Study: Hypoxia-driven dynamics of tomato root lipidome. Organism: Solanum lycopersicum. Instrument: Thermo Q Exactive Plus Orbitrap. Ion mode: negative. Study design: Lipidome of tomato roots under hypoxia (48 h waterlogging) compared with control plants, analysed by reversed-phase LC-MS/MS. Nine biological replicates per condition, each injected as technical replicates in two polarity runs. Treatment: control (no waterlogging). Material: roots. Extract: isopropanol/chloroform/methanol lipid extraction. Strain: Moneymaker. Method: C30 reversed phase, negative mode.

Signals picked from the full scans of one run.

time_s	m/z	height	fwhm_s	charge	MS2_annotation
409	113.925	6.1e5	7	-
411	118.923	4.7e5	8	-
415	142.928	6.6e5	42	-
417	149.936	4.9e5	13	-
418	113.925	6.3e5	26	-
419	132.922	4.4e6	33	-
419	118.923	5.3e5	7	-
419	156.980	4.9e5	38	-
421	100.932	2.8e6	38	-
421	134.893	4.8e5	5	-
423	118.923	4.5e5	6	-
431	118.923	4.5e5	8	-
438	149.936	4.7e5	50	-
445	100.932	2.6e6	24	-
447	142.928	6.3e5	21	-
451	116.927	6.5e6	181	1
451	132.922	4.4e6	133	-
451	117.935	7.8e5	75	-
451	117.927	7.5e5	182	-
451	142.928	6.7e5	6	1
451	113.925	6.5e5	23	-
454	100.932	2.5e6	20	-
465	113.925	5.7e5	19	-
473	100.932	2.3e6	3	-
477	118.923	4.4e5	7	-
481	117.935	5.8e5	2	-
483	113.925	4.7e5	1	-
484	113.925	4.6e5	4	-
489	117.935	6.3e5	10	-
489	142.928	5.2e5	4	-
494	100.932	2.4e6	20	-
494	142.928	6.0e5	9	-
494	113.925	5.5e5	9	-
496	100.932	2.5e6	12	-
496	117.935	7.8e5	27	-
496	134.893	6.2e5	10	-
497	226.978	7.5e5	15	1
497	113.925	5.9e5	12	-
498	158.974	1.3e7	86	-
498	156.980	6.3e5	42	1
499	134.893	5.3e5	5	-
514	134.893	4.6e5	8	-
515	100.932	2.0e6	19	-
516	113.925	4.5e5	6	-
524	536.372	1.7e6	8	1
525	789.480	7.1e5	6	1
526	736.493	5.1e5	7	1
527	409.311	3.2e6	11	1
529	100.932	1.9e6	8	-
531	142.928	4.7e5	18	-
535	113.925	4.7e5	8	-
539	142.928	4.6e5	12	-
541	100.932	2.1e6	4	-
542	226.978	7.0e5	49	1
542	100.932	2.2e6	14	-
542	113.925	5.0e5	15	-
543	149.936	4.5e5	27	-
550	117.935	6.3e5	42	-
552	113.925	4.5e5	10	-
555	100.932	1.9e6	6	-
556	791.495	7.4e5	6	1
571	822.529	4.7e6	13	1	PC 36:6, C44H76NO8P [M+HCOO]-
575	981.579	2.5e6	7	1
577	855.503	9.5e5	6	1
582	738.508	1.4e6	6	1
582	100.932	1.6e6	12	-
582	258.901	8.5e5	10	-
582	134.893	5.5e5	7	-
582	117.935	5.4e5	12	-
591	734.477	3.9e6	6	1	PE 36:6, C41H70NO8P [M-H]-
593	355.322	8.4e5	12	1
597	212.910	1.5e6	31	-
597	116.920	1.1e6	47	1
597	145.922	9.8e5	47	1
597	113.925	4.5e5	8	-
604	117.935	6.9e5	19	-
604	113.925	4.8e5	16	-
604	142.928	4.5e5	23	-
613	100.932	2.0e6	21	-
613	113.988	4.7e5	65	-
615	226.978	7.6e5	27	-
616	100.932	2.0e6	6	-
631	786.529	4.8e5	17	1
632	824.545	1.0e7	15	1	PC 36:5, C44H78NO8P [M+HCOO]-
636	819.528	2.9e6	6	1
637	831.503	4.1e6	7	1	PI 34:3, C43H77O13P [M-H]-
637	857.519	1.0e6	8	1
638	158.974	4.2e6	2	-
643	564.403	9.6e5	6	1
643	693.450	5.5e5	11	1	PA 36:5, C39H67O8P [M-H]-
644	212.910	4.4e5	18	-
646	808.514	1.1e6	7	1
649	100.932	9.6e5	12	-
653	116.919	5.4e5	9	-
657	736.492	1.2e7	15	1	PE 36:5, C41H72NO8P [M-H]-
664	158.974	9.2e6	27	-
664	100.932	1.2e6	7	-
666	743.487	1.6e6	10	1	PG 34:3, C40H73O10P [M-H]-
669	158.974	1.1e7	5	-
674	872.520	2.3e6	16	1
674	116.920	6.7e5	2	-
674	758.542	1.3e7	9	1	C41H76NO11-
674	826.530	1.5e6	9	1
674	775.533	5.7e5	17	1
675	712.534	7.3e5	7	1
676	845.519	1.4e6	8	1	PI 35:3, C44H79O13P [M-H]-
676	159.975	1.3e6	29	-
678	158.974	1.2e7	18	1
678	156.980	5.9e5	29	-
682	115.919	8.3e6	29	-
682	116.927	4.3e6	29	-
682	116.920	9.6e5	16	-
683	117.927	5.3e5	28	-
685	226.978	6.8e5	9	1
685	144.922	7.1e6	28	-
685	132.922	2.8e6	29	1
685	212.910	1.3e6	9	-
685	258.901	5.8e5	9	-
685	113.988	5.0e5	16	-
685	100.932	1.9e6	23	-
685	145.922	8.4e5	23	-
685	117.935	6.0e5	29	-
685	189.920	5.4e5	14	-
687	112.984	2.2e7	16	-
688	686.477	6.5e5	13	1
700	788.545	1.0e6	16	1	PC 33:2, C41H78NO8P [M+HCOO]-
702	826.561	1.4e7	15	1
703	800.545	4.0e6	15	1	PC 34:3, C42H78NO8P [M+HCOO]-
703	757.503	7.3e5	12	-	PG 35:3, C41H75O10P [M-H]-
705	833.519	8.6e6	6	1	PI 34:2, C43H79O13P [M-H]-
707	821.543	7.4e5	8	1
712	695.466	7.7e5	15	1	PA 36:4, C39H69O8P [M-H]-
712	810.529	1.6e6	7	1
715	772.558	2.0e6	7	1	C42H78NO11-
715	784.514	5.5e5	7	1
717	758.498	5.5e5	9	1	PS 34:2, C40H74NO10P [M-H]-
719	100.932	7.4e5	17	-
721	383.353	1.1e6	12	1
732	738.508	1.2e7	15	1	PE 36:4, C41H74NO8P [M-H]-
733	712.492	4.8e6	15	1	PE 34:3, C39H72NO8P [M-H]-
735	745.503	4.6e6	8	1	PG 34:2, C40H75O10P [M-H]-
737	782.638	5.4e5	7	1
740	405.337	4.5e5	10	1
742	840.576	1.2e6	7	1
742	753.542	5.5e5	8	1
746	814.561	2.2e6	12	1	PC 35:3, C43H80NO8P [M+HCOO]-
746	848.538	1.6e6	8	-
747	847.534	3.4e6	8	-	PI 35:2, C44H81O13P [M-H]-
747	849.541	4.8e5	8	-
749	700.492	8.9e5	9	1	PE 33:2, C38H72NO8P [M-H]-
753	113.988	4.5e5	9	-
756	112.984	2.1e7	32	-
761	116.927	3.0e6	30	-
761	100.932	1.2e6	18	-
761	158.974	7.6e6	21	1
761	740.547	2.1e6	8	1
761	132.922	1.9e6	30	-
761	159.975	8.6e5	21	1
761	116.919	6.6e5	21	-
762	115.919	5.5e6	28	-
762	144.922	4.3e6	28	-
762	145.922	5.2e5	23	1
762	772.514	4.9e5	10	1	PS 35:2, C41H76NO10P [M-H]-
763	113.988	4.7e5	15	-
763	212.910	6.4e5	15	-
766	726.508	1.2e6	14	1	C40H74NO8P [M-H]-
777	803.564	5.8e6	15	-
777	760.522	4.8e5	18	1
778	759.518	1.1e6	18	-	PG 35:2, C41H77O10P [M-H]-
779	802.561	1.2e7	15	-
779	804.567	1.6e6	15	1
782	823.558	6.6e5	8	1
784	961.610	6.1e5	8	1
788	786.529	1.6e6	8	-
789	787.533	7.4e5	8	1
791	828.576	2.9e6	10	1
791	158.974	2.8e6	5	-
793	643.526	2.5e6	14	1
794	575.538	8.5e6	9	1
794	835.534	4.6e5	9	1	PI 34:1, C43H81O13P [M-H]-
794	574.532	5.4e5	10	-
796	689.516	9.1e5	10	1
796	671.466	7.7e5	14	1
799	100.932	6.3e5	24	-
799	797.604	5.6e5	15	1
811	721.502	1.1e6	6	1
813	714.508	1.9e7	14	1	PE 34:2, C39H74NO8P [M-H]-
820	741.527	5.9e5	10	1
822	816.576	5.7e6	11	1	PC 35:2, C43H82NO8P [M+HCOO]-
822	740.524	1.3e6	10	-	PE 36:3, C41H76NO8P [M-H]-
835	842.592	9.5e5	12	1
837	709.552	1.5e6	7	1
839	158.974	5.3e6	14	-
843	226.978	4.9e5	9	-
844	116.919	5.6e5	13	-
846	100.932	9.6e5	36	-
853	735.518	5.2e5	15	1	PG 33:0, C39H77O10P [M-H]-
855	728.524	7.1e6	14	1	PE 35:2, C40H76NO8P [M-H]-
860	740.524	6.7e5	8	1	PE 36:3, C41H76NO8P [M-H]-
862	116.919	5.0e5	16	-
867	799.558	6.2e5	10	1
873	804.576	2.4e6	12	1
885	433.369	7.1e6	11	1	C28H49O3-
885	548.365	6.6e5	11	1
886	547.362	2.0e6	12	-
886	830.592	9.5e5	13	1	PC 36:2, C44H84NO8P [M+HCOO]-
893	226.978	8.3e5	22	1
893	113.988	5.0e5	5	-
893	158.974	8.1e6	25	1
893	115.919	7.6e6	22	1
893	144.922	6.4e6	22	-
893	116.927	4.1e6	22	1
893	132.922	2.6e6	21	1
893	100.932	1.6e6	21	-
893	212.910	1.4e6	16	-
893	159.975	9.7e5	24	1
893	116.919	8.9e5	21	1
893	145.922	7.3e5	22	-
893	258.901	4.8e5	11	-
894	117.935	5.6e5	12	-
899	113.988	5.3e5	27	-
907	716.524	8.8e5	13	1	PE 34:1, C39H76NO8P [M-H]-
909	830.592	2.9e6	12	1	PC 36:2, C44H84NO8P [M+HCOO]-
918	818.592	1.1e6	12	1
919	100.932	8.4e5	11	-
921	248.960	6.2e5	14	1
926	158.974	8.7e6	20	-
926	100.932	1.4e6	8	-
927	117.935	4.7e5	11	-
929	258.901	8.4e5	10	-
930	134.893	4.4e5	8	-
932	226.978	9.1e5	12	1
932	100.932	1.5e6	6	-
935	100.932	1.3e6	9	-
943	742.539	3.4e6	12	1
948	113.988	5.5e5	9	-
950	158.974	8.9e6	23	-
950	100.932	1.8e6	3	-
951	117.935	6.4e5	11	-
953	730.540	5.4e5	9	1	PE 35:1, C40H78NO8P [M-H]-
955	100.932	1.7e6	11	-
966	100.932	1.6e6	5	-
974	814.561	7.6e5	13	1	C44H82NO10P [M-H]-
976	158.974	1.1e7	69	-
976	113.988	5.6e5	13	-
976	156.980	5.3e5	90	-
982	117.935	6.8e5	32	-
986	100.932	2.0e6	38	-
986	117.935	7.2e5	41	-
987	116.920	1.1e6	97	1
987	113.925	4.6e5	10	-
995	768.555	6.3e5	10	-	PE 38:3, C43H80NO8P [M-H]-
997	113.925	4.5e5	8	-
1000	132.922	3.2e6	119	-
1000	113.925	4.6e5	11	-
1005	113.988	5.3e5	27	-
1007	832.608	5.3e5	10	1
1017	134.893	7.5e5	8	-
1019	134.893	7.6e5	6	-
1021	113.988	4.5e5	5	-
1021	156.980	5.2e5	72	-
1023	860.647	5.8e5	18	-	C47H90NO12-
1024	134.893	5.8e5	6	-
1026	100.932	1.5e6	6	-
1030	840.576	5.5e5	13	1	C46H84NO10P [M-H]-
1030	158.974	9.8e6	37	-
1033	117.935	6.7e5	10	-
1036	100.932	1.9e6	32	-
1038	117.935	6.8e5	4	-
1044	113.988	5.8e5	25	-
1046	858.623	5.5e5	11	1	PC 38:2, C46H88NO8P [M+HCOO]-
1057	117.935	6.1e5	14	-
1060	651.536	1.9e6	10	1
1066	258.901	1.1e6	25	-
1066	134.893	7.1e5	7	-
1071	117.935	5.9e5	11	-
1071	134.893	7.0e5	9	-
1074	158.974	8.9e6	14	-
1076	113.987	5.6e5	40	-
1081	770.571	2.3e6	12	1
1090	100.932	2.0e6	26	-
1091	117.935	7.5e5	24	-
1092	144.922	8.4e6	130	-
1092	145.922	9.8e5	76	-
1098	117.935	6.3e5	3	-
1101	117.935	6.4e5	7	-
1101	766.581	6.4e5	10	1
1102	158.974	9.0e6	33	-
1102	698.594	6.0e5	9	1	C41H80NO7-
1107	117.935	6.2e5	18	-
1109	842.592	1.3e6	13	1	C46H86NO10P [M-H]-
1116	113.987	5.8e5	50	-
1118	116.920	7.2e5	4	-
1123	226.978	1.2e6	129	1
1123	116.920	8.5e5	4	-
1126	117.935	6.6e5	9	-
1132	116.920	7.6e5	4	-
1134	796.586	1.1e6	9	1	C45H84NO8P [M-H]-
1141	100.932	2.1e6	35	-
1141	156.980	5.1e5	63	-
1142	145.922	9.3e5	55	-
1143	132.922	3.5e6	116	-
1143	113.925	4.8e5	11	-
1144	158.974	1.1e7	39	-
1144	115.919	1.0e7	133	1
1144	116.927	6.1e6	133	-
1144	212.910	2.3e6	68	-
1144	100.932	2.2e6	15	-
1144	116.920	1.2e6	46	-
1144	117.935	8.1e5	34	-
1148	113.988	5.0e5	3	-
1149	784.586	9.8e5	10	1	PE 39:2, C44H84NO8P [M-H]-
1152	158.974	9.4e6	4	-
1155	750.587	1.6e6	9	1
1155	682.599	1.5e6	9	1
1156	796.577	7.5e5	10	-
1157	134.893	5.4e5	8	-
1157	888.678	7.7e5	16	1	C49H94NO12-
1162	100.932	2.0e6	11	-
1162	159.975	1.3e6	261	1
1162	134.893	4.6e5	8	-
1162	158.974	1.1e7	25	1
1165	156.980	5.7e5	37	-
1174	117.935	6.9e5	5	-
1179	856.607	5.8e5	12	1	C47H88NO10P [M-H]-
1183	112.984	2.9e7	483	1
1183	886.654	1.2e6	10	1	PC 40:2, C48H92NO8P [M+HCOO]-
1195	100.932	1.9e6	11	-
1196	117.935	7.7e5	10	-
1196	116.920	9.1e5	3	-
1200	100.932	1.8e6	4	-
1200	810.601	5.8e5	9	-	PE 41:3, C46H86NO8P [M-H]-
1206	258.901	4.8e5	22	-
1207	117.935	6.9e5	14	-
1211	870.668	5.1e5	9	1	C49H92NO11-
1214	557.494	5.5e5	10	-
1218	798.602	3.5e6	11	1	PE 40:2, C45H86NO8P [M-H]-
1224	116.920	7.2e5	2	-
1226	764.602	9.1e5	8	1
1226	696.615	9.0e5	8	1
1229	100.932	1.9e6	31	-
1229	145.922	9.0e5	27	1
1230	144.922	8.0e6	27	1
1230	212.910	2.1e6	20	-
1230	117.935	7.3e5	31	-
1230	258.901	6.6e5	14	-
1231	116.920	1.0e6	24	1
1241	113.987	5.9e5	16	-
1242	840.603	5.1e5	10	1
1243	794.613	7.9e5	9	1
1244	726.626	8.2e5	9	1	C43H84NO7-
1244	870.623	7.3e5	11	1	C48H90NO10P [M-H]-
1249	116.920	5.4e5	3	-
1252	116.920	4.7e5	2	-
1255	881.651	5.4e5	9	1
1266	158.974	9.8e6	42	-
1270	824.618	1.2e6	9	1	PE 42:3, C47H88NO8P [M-H]-
1271	571.510	8.2e5	12	1
1271	113.988	5.9e5	19	-
1272	158.974	9.4e6	11	-
1274	226.978	1.2e6	21	-
1274	116.919	9.4e5	22	-
1277	100.932	1.4e6	4	-
1284	812.618	2.0e6	10	1	PE 41:2, C46H88NO8P [M-H]-
1289	158.974	9.3e6	10	-
1289	117.935	6.3e5	8	-
1291	100.932	1.8e6	9	-
1293	158.974	8.5e6	3	-
1293	117.935	6.5e5	4	-
1295	778.618	2.1e6	9	1
1295	824.608	8.8e5	9	1
1296	710.631	3.4e6	9	1	C43H84NO6-
1298	158.974	1.1e7	18	-
1298	116.927	5.8e6	26	1
1298	100.932	2.0e6	17	-
1298	116.920	1.1e6	24	1
1298	117.935	7.9e5	11	-
1298	113.925	4.4e5	15	-
1298	258.901	4.4e5	23	-
1304	212.910	1.8e6	26	-
1305	226.978	1.5e6	25	1
1307	117.935	6.7e5	7	-
1310	116.920	5.6e5	3	-
1311	113.988	6.1e5	39	-
1315	914.686	8.7e5	11	1	PC 42:2, C50H96NO8P [M+HCOO]-
1317	113.987	6.1e5	10	-
1326	113.987	5.6e5	15	-
1331	100.932	1.8e6	7	-
1332	117.935	7.1e5	12	-
1333	144.922	7.2e6	17	-
1333	212.910	1.9e6	18	-
1334	132.922	3.0e6	10	-
1334	100.932	1.8e6	4	-
1334	145.922	8.3e5	17	1
1342	857.651	1.9e6	9	1
1349	826.633	3.2e6	8	1	PE 42:2, C47H90NO8P [M-H]-
1349	831.636	6.9e5	7	1
1356	116.920	4.8e5	5	-
1362	724.646	7.3e5	9	-	C44H86NO6-
1369	158.974	1.0e7	27	1
